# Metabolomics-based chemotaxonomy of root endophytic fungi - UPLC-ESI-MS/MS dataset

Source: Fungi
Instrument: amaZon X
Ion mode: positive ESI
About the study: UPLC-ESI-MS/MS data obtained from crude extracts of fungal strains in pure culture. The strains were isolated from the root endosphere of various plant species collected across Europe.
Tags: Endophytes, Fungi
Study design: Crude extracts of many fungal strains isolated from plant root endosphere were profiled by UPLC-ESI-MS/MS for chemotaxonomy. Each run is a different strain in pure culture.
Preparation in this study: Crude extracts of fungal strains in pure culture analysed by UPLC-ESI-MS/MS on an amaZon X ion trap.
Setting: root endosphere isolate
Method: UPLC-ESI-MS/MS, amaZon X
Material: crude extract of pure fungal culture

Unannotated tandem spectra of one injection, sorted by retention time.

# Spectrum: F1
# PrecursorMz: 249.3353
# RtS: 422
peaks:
101.082: 0.065
115.102: 0.435
117.062: 0.168
173.086: 1.000
174.165: 0.057
175.101: 0.042
190.950: 0.038
191.195: 0.042
203.233: 0.021
206.907: 0.023
221.048: 0.035
230.105: 0.025
231.109: 0.051
232.103: 0.032
$$$$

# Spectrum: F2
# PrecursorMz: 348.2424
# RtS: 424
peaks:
143.147: 0.100
171.197: 0.115
172.014: 0.363
189.109: 0.107
240.983: 0.429
242.959: 0.193
250.017: 1.000
251.034: 0.361
255.011: 0.101
257.164: 0.363
258.004: 0.130
262.024: 0.274
273.121: 0.392
275.065: 0.146
281.033: 0.110
286.960: 0.977
287.916: 0.191
288.904: 0.357
289.986: 0.367
291.215: 0.171
300.111: 0.109
301.198: 0.108
301.997: 0.216
303.096: 0.322
303.942: 0.281
311.159: 0.133
329.165: 0.320
331.254: 0.160
$$$$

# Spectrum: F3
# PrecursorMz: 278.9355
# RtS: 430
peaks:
121.025: 0.073
131.103: 0.077
133.131: 0.107
135.155: 0.143
142.047: 0.069
149.076: 0.097
153.152: 0.074
159.163: 0.127
163.141: 0.164
173.180: 0.139
175.050: 0.070
179.116: 0.095
183.124: 0.113
187.093: 0.144
196.022: 0.075
203.136: 0.081
217.150: 0.069
218.965: 0.139
219.143: 0.173
231.200: 0.068
241.081: 0.083
243.222: 0.500
253.085: 0.063
259.243: 0.197
260.045: 0.261
260.272: 0.083
261.197: 1.000
262.221: 0.115
$$$$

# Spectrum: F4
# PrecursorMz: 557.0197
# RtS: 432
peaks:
328.980: 0.181
349.116: 0.171
355.191: 0.243
360.159: 1.000
371.047: 0.183
420.945: 0.205
436.167: 0.220
459.064: 0.186
470.100: 0.269
510.095: 0.226
512.073: 0.195
512.664: 0.221
515.674: 0.176
516.162: 0.239
518.054: 0.195
520.149: 0.233
521.210: 0.519
522.169: 0.219
531.617: 0.194
537.187: 0.485
538.196: 0.923
539.164: 0.966
539.692: 0.249
540.095: 0.450
541.279: 0.690
546.037: 0.198
548.603: 0.225
555.202: 0.344
$$$$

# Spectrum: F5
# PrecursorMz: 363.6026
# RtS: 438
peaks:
125.129: 0.062
131.044: 0.044
137.043: 0.037
147.100: 0.054
159.064: 0.382
161.086: 0.032
171.081: 0.038
173.116: 0.057
175.079: 0.038
185.052: 0.077
189.108: 0.042
197.162: 0.032
201.047: 0.035
211.077: 0.035
215.043: 0.110
225.158: 0.040
233.071: 0.091
243.072: 0.045
250.971: 0.039
253.155: 0.094
254.130: 0.043
271.141: 0.475
272.144: 0.052
273.141: 0.064
289.134: 1.000
290.121: 0.150
291.098: 0.031
344.046: 0.049
$$$$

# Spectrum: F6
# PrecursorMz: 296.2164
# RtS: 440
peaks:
121.105: 0.041
133.135: 0.027
135.146: 0.122
137.177: 0.077
138.994: 0.030
149.116: 0.047
151.067: 0.040
153.143: 0.046
156.083: 0.040
161.105: 0.038
167.139: 0.056
169.130: 0.046
170.145: 0.047
173.100: 0.069
177.160: 0.036
179.189: 0.050
195.167: 0.047
201.081: 0.030
233.199: 0.267
243.172: 0.268
259.135: 0.032
261.184: 0.312
268.161: 0.037
276.170: 0.038
277.176: 0.342
278.219: 0.192
279.178: 1.000
280.198: 0.039
$$$$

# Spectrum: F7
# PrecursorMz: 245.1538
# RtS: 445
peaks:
119.924: 0.294
120.130: 0.104
128.022: 0.316
134.931: 0.470
145.028: 0.464
149.018: 0.714
155.084: 0.252
170.022: 0.358
172.991: 0.379
177.117: 0.320
186.241: 1.000
199.031: 0.028
215.115: 0.200
217.084: 0.284
223.047: 0.442
225.272: 0.415
228.953: 0.098
$$$$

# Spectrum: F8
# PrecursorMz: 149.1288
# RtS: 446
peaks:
128.771: 0.458
131.080: 1.000
$$$$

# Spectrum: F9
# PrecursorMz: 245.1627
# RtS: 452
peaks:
105.053: 0.217
120.115: 0.168
124.959: 0.235
131.164: 0.268
135.008: 0.283
144.110: 0.272
161.083: 0.172
163.115: 0.186
170.200: 0.149
172.983: 1.000
173.994: 0.124
181.167: 0.126
187.024: 0.248
189.209: 0.127
197.053: 0.206
199.950: 0.180
200.994: 0.255
207.088: 0.122
217.218: 0.784
218.060: 0.153
218.962: 0.163
223.803: 0.146
224.962: 0.204
225.124: 0.131
226.164: 0.611
228.965: 0.354
$$$$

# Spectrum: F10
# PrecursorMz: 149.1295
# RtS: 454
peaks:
121.360: 0.081
128.760: 0.046
129.991: 0.447
130.611: 0.087
130.928: 1.000
$$$$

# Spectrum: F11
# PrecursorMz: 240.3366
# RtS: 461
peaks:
105.092: 0.157
109.117: 0.850
116.084: 0.161
119.989: 0.154
122.067: 0.545
131.084: 0.067
133.053: 0.120
158.959: 0.095
164.866: 0.093
179.959: 0.142
181.084: 0.066
182.212: 0.152
183.182: 1.000
184.115: 0.094
187.178: 0.085
194.084: 0.112
199.241: 0.152
203.178: 0.066
206.053: 0.066
206.999: 0.121
210.834: 0.099
212.087: 0.182
220.888: 0.213
221.161: 0.075
223.178: 0.123
225.115: 0.079
229.897: 0.164
236.959: 0.078
$$$$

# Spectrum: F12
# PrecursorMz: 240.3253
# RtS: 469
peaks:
105.120: 1.000
121.848: 0.407
122.161: 0.447
151.084: 0.320
157.928: 0.218
176.946: 0.241
178.968: 0.290
179.118: 0.258
181.071: 0.227
183.037: 0.255
205.225: 0.265
207.055: 0.739
216.124: 0.137
220.946: 0.305
221.276: 0.494
222.022: 0.175
223.162: 0.332
225.016: 0.291
227.928: 0.146
231.928: 0.148
237.054: 0.221
$$$$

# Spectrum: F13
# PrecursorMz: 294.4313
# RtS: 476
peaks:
133.077: 0.022
151.135: 0.030
156.112: 0.030
165.153: 0.023
168.175: 0.062
179.130: 0.312
237.014: 0.041
241.162: 0.045
259.153: 0.090
275.194: 0.206
276.165: 0.100
276.759: 0.021
277.159: 1.000
278.148: 0.035
$$$$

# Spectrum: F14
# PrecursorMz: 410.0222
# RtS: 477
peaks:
134.146: 0.116
162.129: 0.315
171.160: 0.067
190.061: 0.626
207.076: 0.058
266.995: 0.058
269.071: 0.161
283.151: 1.000
284.136: 0.120
289.094: 0.226
295.180: 0.216
309.131: 0.140
317.099: 0.049
334.148: 0.054
351.151: 0.088
352.103: 0.069
363.910: 0.063
365.098: 0.075
365.929: 0.053
367.002: 0.068
375.250: 0.052
379.176: 0.050
390.187: 0.257
390.935: 0.101
391.238: 0.382
392.237: 0.117
393.195: 0.159
401.080: 0.059
$$$$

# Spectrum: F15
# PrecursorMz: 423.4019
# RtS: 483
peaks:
168.960: 0.084
186.990: 0.071
219.116: 0.176
223.051: 0.202
227.084: 0.079
241.022: 0.164
277.095: 0.184
278.146: 0.074
278.991: 0.070
295.104: 1.000
308.147: 0.086
311.054: 0.101
313.116: 0.176
324.061: 0.087
338.340: 0.066
346.334: 0.251
348.115: 0.167
350.977: 0.606
365.397: 0.121
369.125: 0.814
370.161: 0.372
377.313: 0.101
380.304: 0.119
387.353: 0.079
395.272: 0.135
400.397: 0.201
405.314: 0.386
406.366: 0.129
$$$$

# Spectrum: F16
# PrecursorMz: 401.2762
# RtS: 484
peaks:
128.991: 0.093
183.021: 0.067
201.066: 1.000
202.081: 0.095
255.077: 0.024
311.037: 0.223
312.075: 0.046
327.926: 0.020
328.802: 0.076
329.098: 0.435
330.037: 0.064
347.155: 0.040
383.115: 0.096
384.088: 0.038
$$$$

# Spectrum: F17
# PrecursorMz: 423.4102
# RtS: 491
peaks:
226.984: 0.177
242.866: 0.144
279.128: 0.434
281.147: 0.200
286.952: 0.299
295.124: 0.358
297.099: 0.165
299.099: 0.193
303.283: 0.159
305.066: 0.151
321.223: 0.170
335.172: 0.212
338.146: 0.301
351.096: 0.459
353.169: 0.229
354.153: 0.154
363.147: 0.155
369.052: 0.246
369.252: 0.139
380.234: 0.169
380.693: 0.168
386.195: 0.185
388.101: 0.145
399.443: 0.166
401.867: 0.140
404.276: 0.148
405.242: 1.000
406.186: 0.193
$$$$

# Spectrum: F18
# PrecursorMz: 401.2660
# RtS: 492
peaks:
129.108: 0.098
183.095: 0.109
201.072: 1.000
202.052: 0.181
273.116: 0.062
274.091: 0.068
283.272: 0.074
290.085: 0.073
293.039: 0.066
301.001: 0.114
311.083: 0.168
321.189: 0.095
328.764: 0.252
329.067: 0.315
345.031: 0.076
354.163: 0.061
358.905: 0.058
364.206: 0.060
365.106: 0.276
373.811: 0.060
382.155: 0.132
383.094: 0.310
383.997: 0.150
384.197: 0.064
385.083: 0.091
386.101: 0.061
387.077: 0.060
399.259: 0.066
$$$$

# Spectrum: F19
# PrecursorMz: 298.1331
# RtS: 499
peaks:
111.141: 0.066
121.143: 0.041
133.124: 0.053
135.139: 0.073
137.151: 0.050
139.077: 0.051
147.106: 0.041
149.163: 0.045
151.136: 0.076
161.151: 0.071
165.152: 0.062
167.146: 0.042
169.163: 0.051
170.072: 0.046
175.176: 0.083
179.118: 0.080
189.165: 0.046
193.147: 0.092
221.235: 0.051
243.190: 0.091
245.203: 0.503
261.171: 0.138
263.230: 0.658
264.234: 0.056
278.252: 0.069
279.199: 1.000
280.189: 0.365
281.165: 0.214
$$$$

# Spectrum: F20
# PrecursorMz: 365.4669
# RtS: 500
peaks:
144.999: 0.156
165.110: 0.143
175.094: 0.437
178.065: 0.341
186.104: 0.148
193.001: 0.602
236.052: 0.246
245.167: 0.739
250.015: 0.549
273.125: 0.606
279.075: 0.169
289.100: 0.143
291.219: 1.000
292.116: 0.495
293.257: 0.291
302.994: 0.354
318.058: 0.192
321.958: 0.185
322.329: 0.389
323.249: 0.163
327.915: 0.165
330.001: 0.164
344.085: 0.245
346.124: 0.200
346.811: 0.167
347.202: 0.815
348.192: 0.722
353.971: 0.164
$$$$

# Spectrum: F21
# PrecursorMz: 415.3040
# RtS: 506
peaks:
115.135: 0.026
117.151: 0.036
119.100: 1.000
120.110: 0.087
127.026: 0.080
133.083: 0.148
144.992: 0.026
151.070: 0.025
247.026: 0.064
251.149: 0.025
258.956: 0.036
277.062: 0.098
279.062: 0.089
295.039: 0.367
296.041: 0.036
397.192: 0.127
398.182: 0.040
$$$$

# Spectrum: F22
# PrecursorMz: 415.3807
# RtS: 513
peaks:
115.085: 0.022
117.093: 0.023
119.077: 1.000
120.102: 0.123
127.075: 0.077
133.076: 0.118
145.117: 0.042
151.036: 0.052
247.048: 0.045
247.966: 0.026
258.852: 0.026
276.995: 0.087
277.171: 0.021
279.074: 0.081
295.038: 0.377
295.973: 0.073
333.866: 0.021
354.432: 0.020
397.144: 0.146
397.317: 0.048
$$$$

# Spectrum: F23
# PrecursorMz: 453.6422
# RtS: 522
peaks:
177.115: 0.185
240.270: 0.175
284.188: 0.141
297.127: 0.127
311.009: 0.125
322.161: 0.134
323.199: 0.241
337.142: 0.144
341.120: 0.151
355.108: 0.194
387.054: 0.166
395.190: 0.171
406.209: 0.151
407.287: 0.315
408.257: 0.168
409.062: 0.179
417.249: 0.352
419.312: 0.184
423.132: 0.132
430.120: 0.200
432.661: 0.167
433.035: 0.145
434.208: 0.225
435.236: 0.887
436.219: 0.569
436.867: 0.146
437.219: 1.000
438.203: 0.160
$$$$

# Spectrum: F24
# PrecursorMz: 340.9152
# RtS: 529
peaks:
123.142: 0.047
137.149: 0.043
184.156: 0.095
186.204: 0.725
187.238: 0.107
198.203: 0.027
200.181: 1.000
201.175: 0.092
202.225: 0.035
262.866: 0.025
265.817: 0.023
281.178: 0.026
293.852: 0.066
294.942: 0.033
295.795: 0.045
305.161: 0.036
312.679: 0.025
321.203: 0.168
322.165: 0.070
323.201: 0.035
324.372: 0.118
$$$$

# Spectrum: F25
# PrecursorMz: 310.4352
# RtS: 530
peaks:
126.128: 0.022
139.055: 0.044
149.067: 0.070
156.087: 0.067
166.121: 0.073
194.101: 0.050
208.092: 0.027
239.145: 0.022
247.181: 0.022
257.170: 0.039
274.199: 0.087
275.189: 0.844
276.197: 0.110
291.195: 0.032
292.198: 1.000
293.176: 0.173
$$$$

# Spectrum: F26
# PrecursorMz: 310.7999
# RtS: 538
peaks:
121.093: 0.034
123.085: 0.034
124.115: 0.035
149.023: 0.053
155.085: 0.042
156.134: 0.058
174.081: 0.030
179.104: 0.042
193.079: 0.032
197.069: 0.048
231.065: 0.120
235.898: 0.037
239.203: 0.318
249.058: 0.036
253.016: 0.055
257.045: 0.030
263.900: 0.031
266.016: 0.055
273.046: 0.064
274.213: 0.076
275.149: 0.491
276.112: 0.114
291.083: 0.163
291.284: 0.039
292.187: 1.000
293.139: 0.440
294.190: 0.258
295.106: 0.029
$$$$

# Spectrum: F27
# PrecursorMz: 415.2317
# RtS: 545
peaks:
119.102: 1.000
133.040: 0.177
267.000: 0.080
277.037: 0.197
279.106: 0.085
281.018: 0.311
283.027: 0.067
295.023: 0.680
296.988: 0.089
309.036: 0.135
310.066: 0.092
325.183: 0.129
350.070: 0.072
351.086: 0.643
352.092: 0.161
353.115: 0.122
354.281: 0.078
368.824: 0.058
378.311: 0.059
390.914: 0.074
395.295: 0.181
396.138: 0.249
396.659: 0.098
397.180: 0.404
398.160: 0.084
399.389: 0.058
406.416: 0.074
413.337: 0.093
$$$$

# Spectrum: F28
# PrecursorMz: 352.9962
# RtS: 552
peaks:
121.120: 0.044
133.112: 0.064
135.161: 0.109
145.145: 0.044
149.130: 0.071
159.109: 0.080
161.131: 0.087
163.120: 0.138
165.046: 0.043
173.106: 0.085
177.123: 0.064
179.155: 0.738
180.162: 0.099
187.158: 0.071
243.175: 0.502
244.132: 0.078
245.211: 0.059
259.113: 0.086
261.203: 1.000
262.209: 0.136
263.184: 0.101
277.167: 0.690
278.196: 0.090
279.191: 0.038
317.246: 0.049
333.157: 0.062
335.192: 0.318
336.200: 0.057
$$$$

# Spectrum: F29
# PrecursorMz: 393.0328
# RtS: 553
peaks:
148.979: 0.168
199.075: 0.359
238.927: 0.131
249.117: 0.180
265.137: 0.225
267.129: 0.325
268.035: 0.152
269.074: 0.210
295.053: 0.171
296.236: 0.129
298.115: 0.173
301.188: 0.173
317.162: 0.854
319.085: 0.141
326.022: 0.151
333.127: 0.198
335.227: 0.226
336.092: 0.128
340.866: 0.121
346.891: 0.115
351.174: 0.777
355.428: 0.134
364.961: 0.176
373.253: 0.874
374.248: 0.508
375.223: 1.000
376.264: 0.501
391.232: 0.227
$$$$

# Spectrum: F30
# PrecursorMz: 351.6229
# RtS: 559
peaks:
105.086: 0.026
119.121: 0.041
121.117: 0.046
133.150: 0.022
135.137: 0.083
137.140: 0.028
145.163: 0.023
149.168: 0.095
159.128: 0.039
161.146: 0.061
163.082: 0.046
171.151: 0.021
177.173: 0.029
179.129: 1.000
180.132: 0.121
199.060: 0.021
221.154: 0.022
241.112: 0.028
259.164: 0.049
277.181: 0.647
278.161: 0.098
$$$$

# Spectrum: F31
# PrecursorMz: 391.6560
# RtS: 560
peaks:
148.928: 0.046
159.960: 0.046
178.178: 0.043
204.053: 0.051
227.115: 0.147
247.209: 0.142
268.085: 0.351
269.022: 0.085
286.928: 0.074
293.959: 0.045
312.209: 0.074
317.109: 0.385
318.241: 0.149
319.272: 0.111
321.710: 0.077
332.022: 0.255
336.084: 0.116
337.115: 0.061
346.865: 0.054
349.041: 0.066
350.025: 0.069
351.195: 0.061
363.178: 0.061
367.147: 0.050
371.429: 0.110
373.193: 1.000
374.127: 0.123
381.084: 0.044
$$$$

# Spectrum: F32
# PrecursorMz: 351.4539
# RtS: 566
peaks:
133.133: 0.030
135.115: 0.055
145.146: 0.027
147.119: 0.045
149.113: 0.078
151.103: 0.078
153.128: 0.032
159.074: 0.029
161.164: 0.130
163.197: 0.054
171.145: 0.047
173.137: 0.028
175.092: 0.038
177.157: 0.025
179.151: 0.243
180.146: 0.024
185.107: 0.055
207.085: 0.024
217.171: 0.024
221.143: 0.034
231.124: 0.036
235.096: 0.026
241.170: 0.122
259.168: 0.087
277.166: 1.000
278.147: 0.168
295.125: 0.038
333.245: 0.028
$$$$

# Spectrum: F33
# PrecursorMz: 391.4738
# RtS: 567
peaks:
199.178: 0.125
209.084: 0.249
225.990: 0.138
237.034: 0.159
238.954: 0.120
241.199: 0.194
248.049: 0.119
265.099: 0.546
266.052: 0.191
267.079: 0.215
268.096: 0.152
269.023: 0.191
275.116: 0.125
297.105: 0.202
317.191: 0.305
321.079: 0.129
329.138: 0.156
335.241: 0.133
343.387: 0.190
343.774: 0.170
349.854: 0.143
353.365: 0.170
363.093: 0.126
371.834: 0.192
372.231: 0.203
373.238: 1.000
374.254: 0.501
375.152: 0.223
$$$$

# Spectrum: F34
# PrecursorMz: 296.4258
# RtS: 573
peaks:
127.099: 0.083
135.148: 0.137
153.106: 0.025
159.107: 0.022
169.078: 0.042
170.158: 0.021
195.137: 0.024
233.114: 0.027
243.187: 0.091
261.176: 0.195
262.211: 0.027
278.281: 0.033
279.192: 1.000
280.212: 0.169
$$$$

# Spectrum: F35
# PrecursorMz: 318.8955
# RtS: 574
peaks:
121.084: 0.401
123.084: 0.392
166.146: 0.250
175.084: 0.188
187.959: 0.203
198.897: 0.620
218.115: 0.189
219.084: 0.587
219.897: 0.282
221.209: 0.833
236.740: 0.512
237.118: 0.457
240.990: 0.238
245.053: 0.475
245.928: 0.357
253.240: 0.216
257.210: 0.288
259.116: 0.218
262.115: 0.521
267.209: 0.232
283.304: 0.208
291.710: 0.331
294.180: 0.294
298.071: 0.717
301.225: 1.000
302.170: 0.448
309.834: 0.336
313.053: 0.291
$$$$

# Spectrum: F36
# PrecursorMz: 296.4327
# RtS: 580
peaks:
119.126: 0.045
121.117: 0.136
123.118: 0.025
135.151: 0.033
139.141: 0.038
141.107: 0.226
156.142: 0.030
159.137: 0.028
177.144: 0.029
183.110: 0.111
195.161: 0.099
196.230: 0.023
233.254: 0.037
243.172: 0.119
244.170: 0.032
251.237: 0.022
261.187: 0.264
262.182: 0.029
278.273: 0.098
279.181: 1.000
280.184: 0.165
$$$$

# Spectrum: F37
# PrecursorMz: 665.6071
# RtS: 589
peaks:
349.140: 0.188
370.033: 0.358
410.303: 0.158
482.196: 0.187
532.053: 0.191
537.144: 0.274
552.180: 0.386
552.368: 0.170
588.211: 0.195
607.203: 0.333
608.342: 1.000
609.262: 0.542
617.796: 0.186
618.000: 0.281
620.160: 0.239
627.287: 0.255
629.291: 0.230
631.996: 0.165
642.288: 0.170
643.172: 0.190
645.937: 0.191
646.258: 0.486
646.686: 0.236
646.901: 0.402
647.283: 0.468
648.182: 0.860
648.948: 0.394
649.406: 0.167
$$$$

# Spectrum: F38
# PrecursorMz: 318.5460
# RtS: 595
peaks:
200.991: 0.198
217.898: 0.165
219.006: 1.000
221.959: 0.255
236.742: 0.141
237.011: 0.184
237.836: 0.194
241.200: 0.137
252.772: 0.235
256.147: 0.224
259.242: 0.266
272.866: 0.304
275.744: 0.157
279.897: 0.420
281.150: 0.172
283.002: 0.296
284.240: 0.185
289.136: 0.231
289.835: 0.219
298.188: 0.195
298.945: 0.278
299.256: 0.583
300.251: 0.614
300.896: 0.143
301.190: 0.796
308.178: 0.287
310.148: 0.521
314.772: 0.211
$$$$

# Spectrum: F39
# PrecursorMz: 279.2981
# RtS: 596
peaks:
107.145: 0.170
109.145: 0.115
121.125: 0.233
123.153: 0.104
135.178: 0.428
147.129: 0.157
149.115: 0.359
151.134: 0.129
159.119: 0.101
161.087: 0.149
163.148: 0.200
167.130: 0.134
175.163: 0.105
177.136: 0.180
179.134: 1.000
180.089: 0.278
195.109: 0.182
219.051: 0.182
221.111: 0.134
235.152: 0.560
236.157: 0.218
241.180: 0.211
243.194: 0.196
245.192: 0.285
259.187: 0.276
260.213: 0.142
261.207: 0.275
263.196: 0.214
$$$$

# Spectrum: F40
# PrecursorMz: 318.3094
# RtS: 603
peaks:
135.990: 0.163
193.053: 0.151
203.128: 0.215
219.055: 0.546
219.957: 0.149
226.176: 0.362
233.259: 0.214
236.898: 0.472
242.826: 0.215
246.123: 0.266
261.053: 0.278
262.139: 0.327
263.199: 0.158
271.273: 0.159
271.835: 0.233
276.232: 0.212
280.195: 0.181
281.280: 0.233
289.790: 0.298
298.017: 0.262
298.332: 1.000
299.054: 0.525
299.200: 0.152
300.186: 0.273
300.834: 0.251
301.196: 0.145
301.928: 0.210
302.337: 0.193
$$$$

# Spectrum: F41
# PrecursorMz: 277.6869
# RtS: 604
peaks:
105.130: 0.148
121.119: 0.413
135.065: 0.687
145.170: 0.234
147.111: 0.250
149.169: 0.828
159.066: 0.137
161.128: 0.175
163.183: 0.330
171.097: 0.142
175.090: 0.184
176.995: 0.243
177.155: 0.206
179.148: 1.000
181.078: 0.194
185.219: 0.150
189.079: 0.170
199.106: 0.174
207.126: 0.277
209.165: 0.140
218.133: 0.241
221.108: 0.694
231.071: 0.161
235.093: 0.614
236.105: 0.324
241.084: 0.310
241.970: 0.255
259.180: 0.933
$$$$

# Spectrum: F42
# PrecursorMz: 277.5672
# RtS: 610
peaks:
105.090: 0.088
119.054: 0.081
121.139: 0.221
122.151: 0.083
123.150: 0.068
131.111: 0.108
135.165: 0.148
147.138: 0.102
149.031: 1.000
159.178: 0.079
161.131: 0.206
163.156: 0.221
165.068: 0.114
171.092: 0.172
173.131: 0.132
175.181: 0.114
177.139: 0.081
179.147: 0.221
185.155: 0.118
204.969: 0.154
207.088: 0.073
217.205: 0.077
219.953: 0.187
221.091: 0.117
231.175: 0.073
235.152: 0.144
241.187: 0.211
259.139: 0.428
$$$$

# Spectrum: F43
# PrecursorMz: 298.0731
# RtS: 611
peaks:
119.076: 0.032
121.041: 0.055
125.150: 0.035
141.100: 0.028
149.090: 0.031
151.139: 0.026
153.059: 0.038
158.193: 0.052
159.152: 0.028
164.022: 0.035
175.197: 0.033
181.159: 0.042
183.106: 0.035
193.141: 0.036
194.130: 0.025
207.026: 0.050
232.931: 0.030
233.193: 0.082
239.209: 0.041
243.238: 0.101
245.214: 0.154
261.160: 0.200
262.154: 0.032
263.231: 0.181
278.164: 0.899
279.198: 1.000
280.247: 0.213
281.202: 0.085
$$$$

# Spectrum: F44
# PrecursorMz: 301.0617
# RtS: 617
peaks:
105.014: 0.052
110.085: 0.044
126.085: 0.066
156.936: 0.047
163.178: 0.044
164.163: 0.040
170.986: 0.074
171.896: 0.040
175.116: 0.101
179.098: 0.115
183.146: 0.035
194.209: 0.043
196.897: 0.069
201.897: 0.055
208.959: 0.052
212.271: 0.040
232.959: 0.046
244.272: 0.063
245.049: 1.000
246.209: 0.266
264.162: 0.239
265.116: 0.077
278.960: 0.066
281.012: 0.125
282.214: 0.059
283.245: 0.182
298.303: 0.049
299.347: 0.527
$$$$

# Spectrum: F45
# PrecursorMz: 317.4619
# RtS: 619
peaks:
145.053: 0.128
146.021: 0.053
159.028: 0.192
160.089: 0.094
170.209: 0.082
216.932: 0.333
217.786: 0.068
218.876: 0.054
223.077: 0.079
243.210: 0.093
245.307: 0.123
250.210: 0.064
252.272: 0.121
256.038: 0.069
261.150: 0.054
270.052: 0.152
270.249: 0.091
272.126: 0.139
274.110: 0.125
280.107: 0.083
282.252: 0.118
290.804: 0.098
298.217: 0.360
299.045: 0.136
299.323: 0.148
300.073: 0.521
301.045: 1.000
304.709: 0.061
$$$$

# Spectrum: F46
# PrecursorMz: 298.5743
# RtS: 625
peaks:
199.927: 0.120
244.960: 0.441
262.209: 0.515
279.192: 1.000
281.897: 0.455
282.276: 0.161
284.795: 0.031
$$$$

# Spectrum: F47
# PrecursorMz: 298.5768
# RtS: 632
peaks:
128.146: 0.022
137.053: 0.025
147.058: 0.022
165.077: 0.034
166.162: 0.055
193.167: 0.030
196.241: 0.025
211.053: 0.047
218.834: 0.026
222.084: 0.026
243.087: 0.050
245.073: 0.056
246.275: 0.025
255.053: 0.025
261.195: 0.210
262.193: 0.063
263.221: 0.029
264.145: 0.022
277.241: 0.052
279.195: 1.000
279.941: 0.060
280.258: 0.214
281.255: 0.052
$$$$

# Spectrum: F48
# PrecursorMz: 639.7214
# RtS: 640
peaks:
243.142: 0.110
257.055: 0.049
271.111: 0.174
287.131: 0.167
303.159: 0.042
313.068: 0.084
315.149: 0.050
331.121: 0.062
347.177: 0.074
359.114: 0.034
375.194: 0.323
376.233: 0.035
384.334: 0.044
391.172: 0.066
419.188: 0.150
456.034: 0.198
474.008: 0.324
513.178: 0.468
514.107: 0.070
514.336: 0.054
553.226: 1.000
554.212: 0.371
554.418: 0.035
555.166: 0.037
561.115: 0.035
567.237: 0.066
568.169: 0.044
621.152: 0.043
$$$$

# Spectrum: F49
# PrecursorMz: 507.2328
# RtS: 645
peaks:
155.013: 0.141
171.040: 0.081
183.050: 0.040
199.063: 0.101
214.998: 0.061
227.104: 0.056
229.055: 0.034
243.069: 0.235
244.041: 0.058
259.073: 0.151
260.140: 0.038
287.061: 0.166
299.144: 0.245
300.165: 0.052
349.092: 0.390
350.119: 0.091
351.079: 0.038
362.145: 0.046
381.139: 1.000
382.146: 0.204
421.168: 0.404
422.200: 0.163
436.195: 0.042
467.929: 0.044
471.430: 0.036
475.330: 0.041
488.336: 0.033
498.660: 0.038
$$$$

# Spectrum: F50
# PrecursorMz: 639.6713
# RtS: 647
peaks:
243.111: 0.309
271.145: 0.205
287.227: 0.374
301.127: 0.191
303.053: 0.250
331.185: 0.161
347.126: 0.157
375.116: 0.381
376.134: 0.127
384.362: 0.409
391.174: 0.124
419.121: 0.126
474.017: 0.326
513.194: 1.000
514.233: 0.407
549.888: 0.156
553.215: 0.718
554.206: 0.467
555.282: 0.160
568.434: 0.264
592.207: 0.173
593.840: 0.130
620.102: 0.116
620.395: 0.241
621.240: 0.300
622.249: 0.329
622.837: 0.243
623.532: 0.117
$$$$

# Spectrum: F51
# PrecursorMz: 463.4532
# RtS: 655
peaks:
191.011: 0.049
199.080: 0.128
209.057: 0.043
215.057: 0.080
240.125: 0.076
257.079: 0.042
305.111: 0.167
306.046: 0.074
307.373: 0.226
308.330: 0.051
336.120: 0.063
337.133: 1.000
338.090: 0.083
377.114: 0.170
378.124: 0.043
403.213: 0.052
405.372: 0.046
406.970: 0.045
427.183: 0.054
428.139: 0.047
429.208: 0.043
434.332: 0.047
443.421: 0.092
444.277: 0.043
445.170: 0.091
446.330: 0.050
447.082: 0.044
447.331: 0.044
$$$$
